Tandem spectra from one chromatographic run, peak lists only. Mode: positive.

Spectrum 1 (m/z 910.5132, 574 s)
major (>20%): m/z 117.1346 / 291.3283 / 175.1985 / 233.2633 / 115.1193 / 87.0763 / 99.1176 / 262.2933 / 108.1264 / 101.1342
moderate (5-20%): m/z 157.1812 / 320.3510 / 204.2250 / 159.1976 / 320.8631 / 475.4652 / 621.6500 / 176.2041

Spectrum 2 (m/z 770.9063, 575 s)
major (>20%): m/z 752.8903 / 590.7750 / 753.8938 / 572.7608 / 591.7789
moderate (5-20%): m/z 754.8948 / 573.7589 / 592.7775 / 574.7755 / 560.7478 / 608.7916 / 117.1359
minor (<5%): m/z 609.8077 / 115.1177

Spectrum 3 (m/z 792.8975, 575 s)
major (>20%): m/z 792.8976
minor (<5%): m/z 117.1364 / 747.7583 / 789.8369 / 790.9105 / 790.8280 / 789.8854 / 790.7679 / 81.0599 / 630.7751 / 789.3512 / 227.2885 / 264.2877 / 482.4918 / 99.1195 / 207.2010 / 115.1187 / 185.1076

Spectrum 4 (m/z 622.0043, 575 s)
major (>20%): m/z 117.1347 / 247.9246 / 619.6066 / 248.2552 / 389.4018 / 447.4641 / 619.6750 / 99.1172 / 505.5285 / 467.4882 / 438.4546 / 186.1957 / 409.4225 / 267.2769 / 233.2627 / 467.9923 / 175.2000 / 525.5515

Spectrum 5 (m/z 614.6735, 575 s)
major (>20%): m/z 175.2003 / 117.1343 / 108.1263 / 611.6176 / 166.1918 / 137.1585 / 215.2322 / 273.2896 / 233.2620 / 563.6021 / 389.3985 / 87.0762 / 329.3385 / 447.4633 / 101.1344 / 115.1147 / 244.2594 / 99.1149

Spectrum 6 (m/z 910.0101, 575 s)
major (>20%): m/z 233.2620 / 175.1990 / 117.1345 / 157.1817 / 87.0759 / 291.3285 / 115.1181 / 101.1344 / 262.2954 / 99.1168 / 108.1266 / 349.3948
moderate (5-20%): m/z 320.3587 / 159.1952 / 907.9546 / 262.7988 / 349.8968 / 233.7658

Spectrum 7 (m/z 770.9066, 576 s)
major (>20%): m/z 752.8889 / 590.7723 / 753.8970 / 572.7596 / 591.7811
moderate (5-20%): m/z 754.8948 / 573.7594 / 117.1346 / 592.7814 / 608.7955 / 233.2652 / 609.8016
minor (<5%): m/z 87.0769 / 767.8962 / 561.7551 / 770.8962 / 574.7825 / 175.1984

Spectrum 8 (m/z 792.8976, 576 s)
major (>20%): m/z 792.8972
minor (<5%): m/z 789.8640 / 788.8345 / 376.4590 / 790.9245 / 790.8660 / 447.4707 / 81.0628 / 483.4920 / 204.2102 / 482.4917 / 789.3663 / 87.0761 / 172.1339 / 730.7935 / 279.3101 / 678.7637 / 396.4086

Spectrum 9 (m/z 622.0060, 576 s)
major (>20%): m/z 619.5997 / 175.1995 / 447.4630 / 248.2591 / 389.3983 / 563.5902 / 409.4233 / 99.1191 / 247.9243 / 81.0611 / 227.2874 / 505.5307 / 267.2770 / 438.4513 / 496.5211 / 117.1345 / 186.1954 / 619.6660

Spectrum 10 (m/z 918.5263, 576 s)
major (>20%): m/z 117.1359 / 916.9702 / 175.1998 / 302.3231 / 244.2604 / 679.7200 / 273.2907 / 737.7828 / 563.5898 / 621.6553 / 505.5302 / 99.1171 / 389.4032 / 447.4655 / 215.2272 / 101.1338 / 795.8457 / 853.9116

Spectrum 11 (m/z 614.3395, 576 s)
major (>20%): m/z 117.1355 / 108.1266 / 175.2014 / 137.1577 / 215.2316 / 87.0774 / 233.2632 / 389.3966 / 505.5269 / 99.1183 / 166.1898 / 195.2242 / 195.8811 / 115.1177 / 244.2614 / 81.0621
moderate (5-20%): m/z 157.1832 / 253.9412

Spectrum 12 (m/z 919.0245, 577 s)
major (>20%): m/z 117.1349 / 175.1990 / 273.2910 / 244.2589 / 916.9702 / 331.3545 / 233.2632 / 679.7188 / 302.3228 / 917.4744 / 215.2288 / 101.1344 / 563.5916 / 157.1822 / 186.1941 / 737.7820 / 795.8461 / 621.6532

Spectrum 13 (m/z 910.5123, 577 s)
major (>20%): m/z 175.1996 / 233.2649 / 117.1343 / 291.3305 / 157.1823 / 262.2983 / 87.0758 / 115.1174 / 101.1339 / 99.1173 / 204.2308 / 349.3947 / 108.1284
moderate (5-20%): m/z 407.4544 / 320.3622 / 195.2197 / 291.8308 / 715.7893

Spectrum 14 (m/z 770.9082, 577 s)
major (>20%): m/z 590.7748 / 752.8940 / 572.7573 / 753.8927 / 117.1338
moderate (5-20%): m/z 767.8170 / 767.8953 / 768.8820 / 573.7512 / 768.8426 / 87.0748 / 591.7802 / 175.1974 / 603.7188 / 561.7553 / 108.1279 / 621.6637 / 574.7695

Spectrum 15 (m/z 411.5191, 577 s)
major (>20%): m/z 163.2081 / 135.1664 / 123.1593 / 161.1604 / 111.1502 / 150.1915 / 203.2580 / 149.1917 / 147.1357 / 97.1316 / 97.1023 / 216.2220 / 185.1956 / 213.2441 / 275.1170 / 109.0906 / 170.1709 / 134.0222

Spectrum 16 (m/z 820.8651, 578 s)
major (>20%): m/z 820.8641 / 818.8940 / 818.3843
moderate (5-20%): m/z 157.1827 / 816.8767 / 764.8121 / 817.9547 / 817.9093 / 765.1580 / 175.1999 / 798.3650 / 99.1201 / 215.2452 / 337.2337 / 768.8344 / 797.8631 / 233.2594 / 284.3334

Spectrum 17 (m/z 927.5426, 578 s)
major (>20%): m/z 737.7816 / 621.6532 / 679.7186 / 563.5905 / 447.4608 / 795.8478 / 505.5251 / 853.9089 / 117.1344 / 389.4022 / 680.7219 / 99.1174 / 911.9662 / 796.8488 / 175.1998 / 738.7852 / 927.5347 / 87.0758

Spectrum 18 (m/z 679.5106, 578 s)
major (>20%): m/z 365.2741 / 337.2325 / 366.2763
moderate (5-20%): m/z 677.6604 / 338.2376 / 365.2273 / 677.7599
minor (<5%): m/z 495.4814 / 215.2294 / 674.4164 / 439.3772

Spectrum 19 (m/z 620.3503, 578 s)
major (>20%): m/z 447.4583 / 389.3952 / 247.9258 / 233.2600 / 117.1340 / 186.1960 / 438.4602 / 467.4853 / 81.0600 / 505.5322 / 409.4225 / 563.5967 / 227.2874 / 244.2594 / 273.2870 / 267.2841 / 99.1174 / 302.3187

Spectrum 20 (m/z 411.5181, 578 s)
major (>20%): m/z 175.1761 / 161.1586 / 95.1196 / 135.1663 / 149.1510 / 163.2094 / 177.2293 / 137.1837 / 343.3488 / 299.3492 / 94.1072 / 147.1680 / 163.1719 / 227.8634 / 373.3716 / 182.1868 / 123.1542 / 161.1965

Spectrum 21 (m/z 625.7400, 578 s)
major (>20%): m/z 625.7407 / 447.4639 / 247.9235
moderate (5-20%): m/z 389.4000 / 175.1974 / 186.1940 / 248.2579 / 409.4186 / 563.5903 / 505.5274 / 621.6511 / 81.0610 / 99.1180 / 117.1335 / 267.2814 / 215.2289 / 467.4853 / 438.9604

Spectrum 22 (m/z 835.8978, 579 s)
major (>20%): m/z 835.8953 / 833.4146
moderate (5-20%): m/z 833.9058 / 175.1978 / 87.0763 / 679.7171 / 833.9472 / 233.2600 / 157.1769 / 496.5230 / 267.2771 / 467.4884 / 101.1332 / 244.2561 / 117.1350 / 525.5516 / 555.0874 / 186.1935

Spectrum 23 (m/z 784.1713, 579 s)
major (>20%): m/z 784.1743 / 782.5255 / 782.1747 / 87.0762 / 781.8284
moderate (5-20%): m/z 780.8372 / 117.1355 / 781.5030 / 81.0606 / 175.1992 / 287.2915 / 233.2632 / 781.9099 / 273.2919 / 780.9167 / 445.4082 / 779.8347 / 247.9261

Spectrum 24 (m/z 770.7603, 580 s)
major (>20%): m/z 262.3027 / 752.7462 / 590.6634 / 753.7487 / 572.6487 / 263.3073
moderate (5-20%): m/z 591.6673 / 250.2996 / 754.7521 / 280.3164 / 573.6486 / 574.6595 / 608.6750 / 560.6432 / 117.1117
minor (<5%): m/z 87.0592 / 328.3846 / 233.2715

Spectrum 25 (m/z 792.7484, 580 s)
major (>20%): m/z 792.7465
minor (<5%): m/z 790.7151 / 482.3992 / 789.6621 / 175.1693 / 81.0442 / 789.7375 / 788.6693 / 545.4750 / 691.6722 / 484.4163 / 351.3043 / 630.6619 / 612.6456 / 244.7262 / 498.4754 / 195.1768 / 632.6663

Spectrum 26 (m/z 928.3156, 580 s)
major (>20%): m/z 928.3252 / 87.0594 / 621.5338 / 907.7953 / 679.5817 / 563.4850 / 447.3765 / 737.6365 / 908.3009 / 853.7531 / 117.1136 / 505.4290 / 795.6958 / 925.8557 / 926.3412 / 564.4868 / 389.3252 / 911.7982

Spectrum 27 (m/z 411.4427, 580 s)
major (>20%): m/z 411.4414
moderate (5-20%): m/z 161.1272 / 237.1605 / 172.2096 / 99.1339 / 167.9324 / 195.1688 / 275.2463 / 163.1796 / 214.0780 / 81.0849 / 109.1204 / 93.0840 / 183.1561 / 147.1116 / 409.1816 / 124.1411 / 392.2763

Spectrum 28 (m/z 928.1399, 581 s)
major (>20%): m/z 928.1437 / 87.0435 / 907.6127 / 908.1141 / 117.0906 / 679.4591 / 795.5399 / 505.3301 / 621.4145 / 737.5051 / 563.3788 / 175.1298 / 203.1279
moderate (5-20%): m/z 564.3839 / 925.6768 / 908.6201 / 233.1765 / 389.2515

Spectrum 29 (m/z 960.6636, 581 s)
major (>20%): m/z 960.6664
moderate (5-20%): m/z 958.6890 / 958.1837 / 792.5956 / 793.5984
minor (<5%): m/z 957.6793 / 957.1875 / 795.5410 / 621.4194 / 505.3315 / 337.1052 / 679.4548 / 958.5754 / 911.6328 / 563.3778 / 157.1121 / 737.5087 / 175.1337

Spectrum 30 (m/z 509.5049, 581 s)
major (>20%): m/z 509.5070 / 254.2491 / 282.2793 / 281.2955 / 299.3107 / 310.3141 / 142.9413
moderate (5-20%): m/z 255.2482 / 226.2187 / 271.2719 / 256.2587 / 283.2858 / 253.2611 / 300.3116 / 160.9512 / 225.2283
minor (<5%): m/z 311.3039 / 190.9037

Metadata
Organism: Homo sapiens
Instrument: maXis
Material: feces
Study: Danone fermentation study
